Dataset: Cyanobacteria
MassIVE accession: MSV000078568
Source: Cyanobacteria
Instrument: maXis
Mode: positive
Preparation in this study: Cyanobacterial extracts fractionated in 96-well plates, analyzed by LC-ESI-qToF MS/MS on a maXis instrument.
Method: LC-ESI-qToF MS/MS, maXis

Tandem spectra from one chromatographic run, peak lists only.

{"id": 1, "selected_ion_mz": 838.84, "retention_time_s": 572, "peaks": [[76.85, 78], [158.97, 253], [174.94, 70], [226.95, 1000], [256.97, 96], [277.18, 125], [294.94, 69], [321.03, 67], [362.92, 317], [430.91, 375], [492.87, 70], [498.89, 98], [503.06, 69], [566.89, 526], [634.87, 186], [702.87, 302], [739.51, 66], [770.84, 75]]}

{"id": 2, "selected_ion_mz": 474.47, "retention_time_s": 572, "peaks": [[173.11, 69], [226.95, 110], [270.98, 99], [278.26, 74], [286.04, 64], [341.27, 73], [342.37, 80], [471.10, 138], [472.10, 136], [472.32, 99], [472.44, 51], [472.49, 129], [474.10, 163], [474.32, 53], [474.46, 1000], [474.82, 58]]}

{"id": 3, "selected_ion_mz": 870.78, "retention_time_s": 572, "peaks": [[158.96, 326], [226.95, 1000], [228.95, 142], [242.92, 135], [294.94, 90], [354.89, 109], [362.93, 204], [430.92, 172], [498.89, 90], [499.90, 90], [566.89, 212], [567.88, 144], [616.39, 165], [617.39, 133], [634.87, 163], [702.87, 110], [840.90, 92], [868.55, 167]]}

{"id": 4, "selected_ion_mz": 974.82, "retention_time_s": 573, "peaks": [[158.97, 129], [226.95, 1000], [230.10, 80], [292.96, 100], [294.94, 104], [362.93, 510], [430.91, 141], [498.90, 102], [499.90, 100], [522.60, 79], [523.61, 127], [577.30, 87], [634.87, 92], [702.87, 381], [838.84, 249], [906.83, 142], [957.74, 85], [972.73, 82]]}

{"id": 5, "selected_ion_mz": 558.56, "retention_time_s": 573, "peaks": [[109.09, 89], [158.96, 70], [216.92, 76], [226.95, 70], [283.32, 100], [298.92, 78], [333.08, 83], [354.90, 61], [420.88, 115], [421.89, 76], [422.87, 102], [473.12, 96], [516.51, 80], [555.60, 143], [556.55, 120], [558.50, 89], [558.56, 1000], [558.66, 83]]}

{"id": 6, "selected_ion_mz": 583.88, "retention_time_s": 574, "peaks": [[158.97, 819], [226.95, 904], [242.92, 479], [282.31, 745], [310.92, 596], [338.34, 479], [370.20, 458], [378.89, 553], [447.90, 1000], [448.89, 436], [492.90, 447], [536.55, 553], [536.58, 670], [540.28, 500], [546.28, 489], [581.35, 468], [582.38, 627], [583.62, 617]]}

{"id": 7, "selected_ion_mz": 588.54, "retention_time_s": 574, "peaks": [[158.96, 27], [226.95, 13], [295.96, 17], [308.26, 13], [310.35, 13], [329.26, 13], [341.61, 17], [399.85, 12], [432.27, 17], [456.83, 13], [463.25, 13], [465.23, 15], [482.81, 13], [508.86, 14], [550.97, 15], [586.49, 13], [586.65, 15], [588.53, 1000]]}

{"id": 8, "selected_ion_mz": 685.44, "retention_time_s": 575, "peaks": [[146.12, 70], [158.96, 70], [226.97, 65], [264.93, 61], [352.90, 48], [362.93, 71], [430.91, 63], [457.39, 76], [488.63, 68], [542.34, 68], [552.97, 73], [566.89, 85], [588.54, 93], [617.51, 80], [672.61, 58], [682.73, 80], [683.62, 66], [685.43, 1000]]}

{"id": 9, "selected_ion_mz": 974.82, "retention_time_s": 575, "peaks": [[158.96, 125], [226.95, 1000], [227.00, 83], [294.94, 81], [309.14, 101], [362.92, 265], [430.91, 416], [431.90, 83], [466.54, 127], [488.87, 79], [504.95, 78], [522.61, 79], [562.88, 79], [566.89, 118], [634.87, 176], [702.87, 529], [770.85, 139], [838.82, 183]]}

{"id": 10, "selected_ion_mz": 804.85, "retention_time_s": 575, "peaks": [[158.97, 150], [226.95, 1000], [243.94, 81], [295.94, 81], [309.23, 85], [362.92, 166], [419.48, 103], [422.87, 130], [430.91, 249], [498.90, 138], [523.63, 93], [566.89, 91], [604.49, 81], [634.36, 87], [634.88, 207], [666.80, 91], [673.90, 89], [721.86, 85]]}

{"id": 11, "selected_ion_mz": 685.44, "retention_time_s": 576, "peaks": [[144.10, 61], [151.09, 72], [226.95, 177], [291.21, 67], [327.23, 63], [362.92, 215], [430.91, 68], [445.18, 70], [504.80, 63], [554.90, 60], [566.90, 82], [571.32, 74], [588.54, 104], [617.52, 94], [683.92, 60], [685.43, 1000], [685.57, 84], [685.72, 67]]}

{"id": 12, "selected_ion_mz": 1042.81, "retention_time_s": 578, "peaks": [[123.09, 78], [226.95, 1000], [265.96, 84], [294.93, 84], [362.93, 312], [364.94, 78], [430.91, 315], [494.57, 90], [498.90, 164], [522.59, 97], [566.90, 128], [634.80, 97], [702.85, 128], [770.86, 79], [838.83, 97], [906.83, 176], [940.80, 95], [1042.84, 83]]}

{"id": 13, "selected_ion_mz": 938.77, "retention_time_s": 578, "peaks": [[47.39, 132], [90.98, 116], [158.97, 292], [172.12, 105], [226.95, 1000], [228.95, 100], [354.91, 94], [362.93, 448], [430.91, 100], [498.90, 98], [504.27, 103], [534.28, 112], [634.87, 137], [702.85, 107], [703.87, 119], [838.84, 107], [872.85, 121], [935.55, 119]]}

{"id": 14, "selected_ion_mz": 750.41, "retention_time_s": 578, "peaks": [[158.97, 125], [226.95, 172], [362.93, 79], [477.30, 76], [491.33, 60], [681.78, 67], [693.35, 76], [709.20, 60], [709.38, 1000], [709.50, 74], [710.38, 393], [711.16, 81], [711.38, 550], [712.39, 345], [746.84, 122], [747.47, 65], [747.57, 77], [747.86, 81]]}

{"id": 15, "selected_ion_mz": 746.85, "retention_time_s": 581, "peaks": [[200.95, 37], [212.14, 23], [331.16, 24], [489.19, 26], [494.59, 38], [552.95, 26], [566.93, 24], [614.11, 25], [653.33, 63], [693.36, 37], [709.38, 1000], [709.59, 23], [710.39, 316], [711.38, 142], [744.82, 34], [746.64, 29], [746.85, 71], [746.86, 46]]}

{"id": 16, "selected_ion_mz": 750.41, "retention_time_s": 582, "peaks": [[158.97, 33], [226.95, 43], [430.91, 33], [498.90, 20], [693.35, 45], [694.37, 22], [695.36, 25], [697.34, 23], [709.38, 1000], [710.38, 591], [711.38, 639], [712.38, 246], [713.39, 59], [714.40, 30], [746.85, 41], [747.57, 20], [748.85, 20], [750.40, 35]]}

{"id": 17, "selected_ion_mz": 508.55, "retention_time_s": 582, "peaks": [[158.96, 47], [172.11, 47], [173.02, 48], [193.71, 70], [226.95, 68], [256.26, 95], [256.30, 56], [261.13, 48], [270.32, 79], [284.29, 142], [299.32, 47], [306.89, 52], [352.16, 44], [444.94, 44], [506.56, 81], [506.67, 49], [508.43, 44], [508.55, 1000]]}

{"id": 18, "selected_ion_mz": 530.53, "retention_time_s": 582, "peaks": [[109.16, 91], [135.05, 59], [158.96, 53], [182.01, 55], [226.95, 302], [256.96, 58], [286.84, 70], [362.93, 130], [430.92, 62], [527.39, 66], [528.41, 56], [528.55, 150], [530.32, 127], [530.37, 52], [530.52, 1000], [530.60, 55]]}

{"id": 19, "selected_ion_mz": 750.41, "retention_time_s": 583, "peaks": [[226.95, 22], [494.55, 14], [654.30, 12], [693.35, 29], [694.34, 13], [695.35, 23], [696.35, 10], [709.30, 12], [709.38, 1000], [710.38, 463], [711.38, 495], [711.47, 14], [712.38, 191], [713.38, 63], [746.85, 17], [747.85, 14], [750.40, 18]]}

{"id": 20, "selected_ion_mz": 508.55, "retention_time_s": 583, "peaks": [[158.97, 31], [171.07, 32], [215.78, 27], [226.96, 33], [256.26, 93], [270.33, 34], [284.30, 51], [285.30, 48], [306.89, 31], [366.83, 27], [371.13, 32], [439.16, 31], [450.51, 30], [491.54, 32], [505.32, 33], [506.55, 52], [508.46, 29], [508.54, 1000]]}

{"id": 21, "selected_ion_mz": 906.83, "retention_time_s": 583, "peaks": [[158.96, 189], [226.95, 1000], [227.96, 108], [241.02, 78], [362.92, 208], [430.91, 166], [430.97, 92], [447.91, 76], [461.18, 94], [498.90, 202], [557.21, 95], [566.89, 142], [581.21, 121], [634.87, 260], [635.87, 124], [702.85, 237], [770.85, 422], [838.83, 129]]}

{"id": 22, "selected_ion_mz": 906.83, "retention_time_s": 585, "peaks": [[68.71, 84], [158.96, 145], [226.95, 1000], [242.93, 105], [294.94, 317], [327.90, 82], [362.93, 376], [430.91, 179], [498.90, 336], [572.83, 87], [575.26, 99], [634.88, 354], [635.87, 91], [702.86, 493], [703.86, 127], [770.85, 321], [838.84, 108], [839.84, 141]]}

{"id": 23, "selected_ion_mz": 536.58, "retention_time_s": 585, "peaks": [[162.94, 76], [200.95, 89], [230.93, 66], [271.32, 64], [282.32, 64], [284.29, 238], [285.30, 103], [285.33, 74], [341.36, 72], [403.06, 71], [430.91, 69], [494.52, 76], [496.99, 74], [520.57, 93], [534.26, 66], [534.56, 90], [536.58, 1000], [536.60, 664]]}

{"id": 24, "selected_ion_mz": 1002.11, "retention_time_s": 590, "peaks": [[191.18, 84], [226.95, 405], [227.96, 110], [249.92, 106], [310.03, 94], [362.92, 165], [438.31, 88], [466.54, 120], [494.56, 1000], [495.57, 216], [496.57, 114], [508.58, 88], [556.77, 94], [566.89, 187], [689.54, 108], [693.51, 86], [702.87, 88], [935.77, 90]]}

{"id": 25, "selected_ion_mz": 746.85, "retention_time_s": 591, "peaks": [[226.95, 18], [441.29, 10], [653.32, 15], [693.35, 57], [694.34, 30], [709.38, 1000], [710.38, 356], [711.38, 177], [746.84, 14]]}

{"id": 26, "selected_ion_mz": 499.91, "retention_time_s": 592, "peaks": [[90.98, 74], [158.97, 394], [226.95, 1000], [227.95, 102], [294.93, 135], [311.09, 56], [362.93, 280], [363.93, 59], [364.92, 55], [430.91, 84], [495.56, 113], [496.57, 418], [496.63, 62], [496.83, 84], [497.30, 60], [497.57, 208], [499.51, 62], [500.24, 80]]}

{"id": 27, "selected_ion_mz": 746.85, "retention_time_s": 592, "peaks": [[200.95, 12], [226.95, 12], [631.41, 11], [653.31, 17], [654.30, 10], [693.35, 55], [694.36, 12], [695.34, 19], [709.38, 1000], [710.38, 326], [711.38, 188], [711.49, 12], [746.85, 15]]}

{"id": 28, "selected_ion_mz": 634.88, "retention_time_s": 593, "peaks": [[130.16, 48], [158.96, 306], [226.95, 1000], [227.95, 65], [294.94, 236], [317.06, 56], [333.07, 60], [362.92, 993], [364.94, 71], [430.91, 778], [431.91, 73], [482.53, 66], [498.90, 123], [521.22, 103], [566.89, 56], [631.43, 51], [632.48, 52], [634.87, 56]]}

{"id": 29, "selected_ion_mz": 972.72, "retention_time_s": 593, "peaks": [[158.97, 309], [226.95, 1000], [228.96, 116], [294.94, 119], [362.93, 447], [430.92, 230], [466.53, 777], [467.53, 351], [468.54, 95], [494.56, 119], [566.89, 123], [616.40, 142], [702.87, 231], [717.49, 98], [770.85, 204], [838.84, 257], [839.83, 90], [972.71, 389]]}

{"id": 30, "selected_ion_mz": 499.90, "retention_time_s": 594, "peaks": [[139.44, 40], [156.05, 34], [156.99, 31], [158.97, 113], [185.89, 33], [226.95, 1000], [227.95, 34], [243.28, 35], [280.58, 37], [294.94, 107], [320.90, 38], [362.93, 200], [468.82, 43], [489.16, 31], [496.57, 202], [497.57, 42], [498.31, 57], [500.15, 32]]}

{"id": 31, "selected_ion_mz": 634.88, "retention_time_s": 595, "peaks": [[156.99, 75], [158.96, 515], [162.94, 83], [181.75, 78], [226.95, 1000], [226.99, 108], [227.95, 94], [294.94, 167], [362.93, 939], [364.92, 78], [366.90, 99], [430.91, 689], [483.53, 80], [498.91, 240], [566.89, 85], [631.44, 96], [631.93, 80], [634.52, 76]]}

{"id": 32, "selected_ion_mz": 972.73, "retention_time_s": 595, "peaks": [[76.63, 102], [146.13, 113], [158.96, 183], [226.95, 913], [276.73, 122], [294.94, 331], [362.93, 674], [430.91, 367], [466.53, 1000], [467.53, 264], [498.90, 211], [550.60, 111], [634.87, 117], [702.86, 196], [770.85, 160], [803.81, 126], [838.84, 117], [972.72, 492]]}

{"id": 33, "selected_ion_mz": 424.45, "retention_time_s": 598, "peaks": [[139.11, 84], [172.17, 110], [200.20, 145], [218.92, 94], [222.92, 82], [228.23, 112], [242.84, 74], [256.26, 84], [285.12, 76], [296.32, 80], [297.33, 82], [308.90, 80], [357.14, 64], [358.20, 76], [422.29, 86], [422.44, 116], [424.15, 82], [424.45, 1000]]}

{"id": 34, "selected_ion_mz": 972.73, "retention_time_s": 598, "peaks": [[226.95, 929], [294.94, 140], [352.84, 78], [362.93, 579], [363.93, 89], [364.94, 141], [430.92, 134], [466.53, 1000], [467.53, 522], [494.57, 84], [566.89, 132], [634.88, 137], [702.86, 277], [703.87, 89], [838.85, 125], [906.82, 93], [972.72, 304], [972.81, 102]]}

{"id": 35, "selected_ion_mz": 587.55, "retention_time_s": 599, "peaks": [[107.97, 205], [158.98, 200], [162.11, 173], [175.96, 186], [207.10, 241], [226.95, 309], [230.93, 173], [249.12, 214], [449.96, 209], [451.94, 232], [517.48, 200], [537.90, 200], [545.55, 268], [568.33, 182], [584.38, 214], [585.28, 209], [587.41, 300], [587.55, 1000]]}

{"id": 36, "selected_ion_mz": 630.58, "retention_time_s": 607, "peaks": [[158.96, 295], [226.95, 1000], [227.95, 118], [294.94, 95], [341.36, 109], [353.11, 91], [362.92, 278], [365.23, 99], [369.90, 84], [371.16, 86], [425.88, 84], [430.91, 366], [498.90, 166], [530.53, 82], [625.07, 91], [627.61, 97], [628.91, 122], [630.59, 208]]}

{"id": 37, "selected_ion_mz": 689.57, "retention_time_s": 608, "peaks": [[60.39, 85], [158.97, 78], [200.95, 92], [226.95, 360], [334.95, 74], [363.93, 74], [388.85, 89], [459.39, 78], [463.08, 78], [520.59, 102], [545.54, 78], [620.40, 72], [645.03, 118], [658.40, 81], [686.44, 294], [687.39, 122], [687.45, 192], [689.57, 1000]]}

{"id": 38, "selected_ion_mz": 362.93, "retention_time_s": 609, "peaks": [[54.32, 74], [85.34, 58], [139.65, 93], [158.96, 578], [176.97, 58], [226.95, 1000], [228.96, 58], [333.18, 77], [360.37, 68], [361.15, 40], [361.22, 45], [363.18, 106], [363.25, 50]]}

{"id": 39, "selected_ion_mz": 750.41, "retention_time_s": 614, "peaks": [[158.96, 74], [226.95, 63], [243.93, 30], [362.92, 51], [494.57, 33], [631.41, 31], [653.32, 31], [679.10, 34], [693.35, 51], [695.35, 30], [709.38, 1000], [710.38, 461], [711.38, 588], [712.38, 181], [713.39, 69], [746.84, 74], [747.85, 54], [750.40, 33]]}

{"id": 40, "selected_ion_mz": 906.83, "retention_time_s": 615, "peaks": [[156.99, 64], [158.96, 205], [220.27, 64], [226.95, 1000], [228.95, 63], [362.93, 110], [430.92, 237], [480.55, 57], [493.72, 54], [498.91, 79], [539.59, 55], [566.89, 91], [567.90, 80], [634.87, 214], [702.86, 280], [770.85, 315], [771.85, 63], [906.80, 59]]}

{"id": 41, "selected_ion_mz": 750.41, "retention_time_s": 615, "peaks": [[158.96, 53], [226.95, 53], [242.90, 38], [271.98, 37], [419.20, 48], [494.56, 59], [494.60, 49], [693.35, 120], [694.35, 42], [695.35, 52], [696.36, 57], [709.38, 1000], [710.38, 403], [711.38, 554], [712.38, 256], [713.38, 48], [746.84, 56], [747.58, 42]]}

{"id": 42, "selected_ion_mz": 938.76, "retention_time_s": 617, "peaks": [[158.96, 111], [226.95, 1000], [228.95, 102], [242.92, 96], [294.93, 128], [340.15, 81], [362.92, 272], [430.91, 183], [485.30, 81], [494.56, 96], [498.90, 128], [503.25, 121], [537.38, 83], [607.27, 174], [634.88, 141], [702.87, 223], [770.84, 126], [936.56, 83]]}

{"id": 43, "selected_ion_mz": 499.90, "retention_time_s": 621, "peaks": [[90.97, 28], [141.82, 33], [158.97, 180], [170.63, 31], [184.88, 32], [184.90, 31], [189.56, 43], [226.95, 1000], [263.71, 43], [273.34, 29], [294.94, 69], [331.86, 35], [362.93, 162], [430.90, 38], [432.27, 35], [464.51, 33], [496.57, 178], [497.58, 46]]}

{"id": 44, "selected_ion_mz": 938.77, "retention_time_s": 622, "peaks": [[104.66, 143], [158.96, 233], [188.00, 115], [226.95, 1000], [362.93, 277], [379.21, 124], [395.86, 101], [430.91, 258], [497.49, 104], [498.89, 194], [503.26, 228], [619.60, 106], [634.87, 235], [693.30, 99], [702.85, 141], [770.85, 157], [903.35, 104], [935.86, 104]]}

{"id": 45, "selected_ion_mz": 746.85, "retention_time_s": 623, "peaks": [[226.95, 61], [333.09, 56], [362.93, 80], [430.91, 56], [456.83, 50], [522.59, 49], [581.31, 56], [596.59, 57], [644.46, 50], [678.48, 48], [693.36, 94], [709.38, 1000], [710.38, 284], [711.39, 169], [743.49, 49], [744.69, 53], [746.85, 323], [746.97, 51]]}

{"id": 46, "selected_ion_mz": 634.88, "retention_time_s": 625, "peaks": [[102.39, 64], [158.96, 432], [226.95, 1000], [227.96, 115], [294.94, 133], [349.63, 56], [362.93, 870], [363.93, 82], [364.93, 63], [428.88, 57], [430.91, 758], [431.08, 53], [431.92, 117], [432.91, 65], [498.90, 183], [528.63, 52], [566.88, 102], [634.87, 112]]}

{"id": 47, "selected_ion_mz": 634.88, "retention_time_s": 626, "peaks": [[61.31, 71], [156.95, 68], [158.97, 474], [210.15, 74], [226.79, 76], [226.95, 1000], [227.95, 62], [228.96, 88], [362.93, 462], [363.93, 116], [430.91, 607], [498.90, 167], [499.90, 126], [550.95, 71], [566.90, 89], [599.88, 79], [634.69, 88], [634.90, 59]]}

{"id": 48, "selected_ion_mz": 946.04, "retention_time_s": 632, "peaks": [[226.95, 218], [229.01, 96], [280.19, 84], [337.92, 92], [362.92, 124], [389.00, 84], [466.53, 1000], [467.54, 501], [468.53, 109], [515.91, 94], [551.33, 88], [611.88, 86], [619.46, 99], [633.39, 86], [634.88, 84], [656.56, 88], [702.87, 88], [891.93, 86]]}

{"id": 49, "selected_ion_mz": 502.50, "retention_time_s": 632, "peaks": [[99.54, 22], [157.38, 22], [158.96, 20], [159.97, 26], [184.89, 25], [226.95, 97], [227.96, 33], [268.96, 21], [294.94, 20], [295.94, 22], [434.89, 21], [437.24, 21], [480.64, 23], [500.52, 72], [502.33, 30], [502.37, 24], [502.50, 1000], [502.58, 29]]}

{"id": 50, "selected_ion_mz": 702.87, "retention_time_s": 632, "peaks": [[129.86, 73], [158.96, 265], [226.95, 1000], [290.09, 67], [294.94, 153], [361.16, 67], [362.93, 379], [363.93, 89], [430.68, 68], [430.91, 847], [494.57, 67], [498.90, 279], [499.91, 81], [566.89, 247], [566.96, 74], [567.88, 163], [607.39, 80], [700.61, 92]]}

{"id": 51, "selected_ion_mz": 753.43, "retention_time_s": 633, "peaks": [[94.07, 42], [158.97, 77], [210.12, 39], [226.95, 139], [430.91, 46], [685.43, 1000], [686.44, 433], [687.45, 151], [688.45, 49], [690.57, 42], [709.38, 258], [710.38, 163], [711.38, 217], [712.38, 117], [713.39, 56], [750.42, 39], [751.51, 70], [753.42, 108]]}

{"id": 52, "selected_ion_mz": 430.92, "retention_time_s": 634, "peaks": [[72.51, 21], [158.96, 130], [161.02, 19], [226.95, 1000], [227.08, 21], [227.95, 64], [228.95, 20], [294.94, 53], [319.07, 22], [362.93, 109], [427.60, 20], [428.25, 19], [428.31, 27], [428.73, 23], [429.26, 19], [429.32, 19], [431.21, 31], [431.25, 19]]}

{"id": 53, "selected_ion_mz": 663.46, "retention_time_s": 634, "peaks": [[158.96, 155], [226.95, 158], [327.08, 119], [362.92, 104], [383.14, 283], [439.20, 722], [440.21, 225], [441.22, 134], [495.27, 952], [496.27, 368], [497.26, 110], [551.32, 336], [552.34, 115], [607.39, 338], [608.39, 235], [661.44, 125], [661.48, 109], [663.45, 1000]]}

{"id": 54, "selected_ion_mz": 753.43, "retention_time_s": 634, "peaks": [[131.08, 28], [226.95, 65], [301.21, 28], [404.92, 28], [440.23, 24], [685.43, 1000], [686.44, 550], [686.57, 28], [687.44, 136], [687.68, 27], [688.45, 37], [689.57, 27], [693.34, 31], [709.38, 193], [710.38, 107], [711.38, 167], [713.38, 25], [753.42, 86]]}

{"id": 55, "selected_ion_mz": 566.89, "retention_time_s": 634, "peaks": [[110.42, 116], [158.96, 477], [170.18, 98], [226.95, 1000], [254.29, 116], [263.22, 140], [269.30, 107], [276.58, 94], [292.96, 96], [294.93, 300], [320.32, 94], [362.92, 676], [370.41, 133], [430.91, 525], [521.57, 136], [564.60, 131], [566.52, 109], [566.63, 127]]}

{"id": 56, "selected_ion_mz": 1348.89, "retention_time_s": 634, "peaks": [[71.35, 13], [226.95, 27], [242.93, 13], [244.92, 13], [446.89, 12], [634.87, 12], [685.26, 15], [685.43, 1000], [686.44, 591], [686.59, 16], [687.44, 149], [688.44, 47], [689.46, 21], [702.87, 13], [703.45, 15], [704.44, 18], [1348.70, 12], [1348.88, 119]]}

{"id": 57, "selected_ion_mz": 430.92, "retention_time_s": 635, "peaks": [[90.97, 49], [158.96, 337], [181.04, 53], [186.00, 49], [226.95, 1000], [227.95, 52], [228.95, 91], [261.27, 56], [294.93, 102], [320.86, 50], [362.92, 37], [400.22, 74], [428.29, 49], [429.29, 56], [431.17, 45]]}

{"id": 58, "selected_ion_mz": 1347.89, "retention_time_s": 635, "peaks": [[226.96, 23], [242.93, 15], [362.90, 13], [430.92, 13], [447.90, 12], [466.30, 12], [524.84, 14], [639.66, 12], [685.21, 13], [685.43, 1000], [686.43, 606], [687.44, 156], [687.54, 17], [688.44, 33], [689.45, 16], [689.57, 12], [1008.87, 16], [1347.87, 117]]}

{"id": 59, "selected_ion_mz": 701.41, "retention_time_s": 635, "peaks": [[60.49, 75], [77.94, 63], [158.96, 461], [226.95, 610], [227.95, 104], [282.28, 57], [294.93, 131], [345.15, 65], [362.92, 222], [363.95, 68], [378.96, 57], [430.91, 663], [431.92, 93], [498.90, 121], [566.88, 147], [603.52, 59], [634.86, 113], [701.40, 1000]]}

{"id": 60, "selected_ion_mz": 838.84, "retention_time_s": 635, "peaks": [[158.96, 102], [173.08, 101], [175.13, 153], [177.14, 145], [226.95, 1000], [294.93, 94], [362.92, 390], [430.91, 151], [455.95, 79], [498.90, 152], [526.95, 89], [566.88, 390], [567.89, 86], [634.87, 157], [635.87, 60], [685.43, 81], [701.41, 69], [702.86, 251]]}
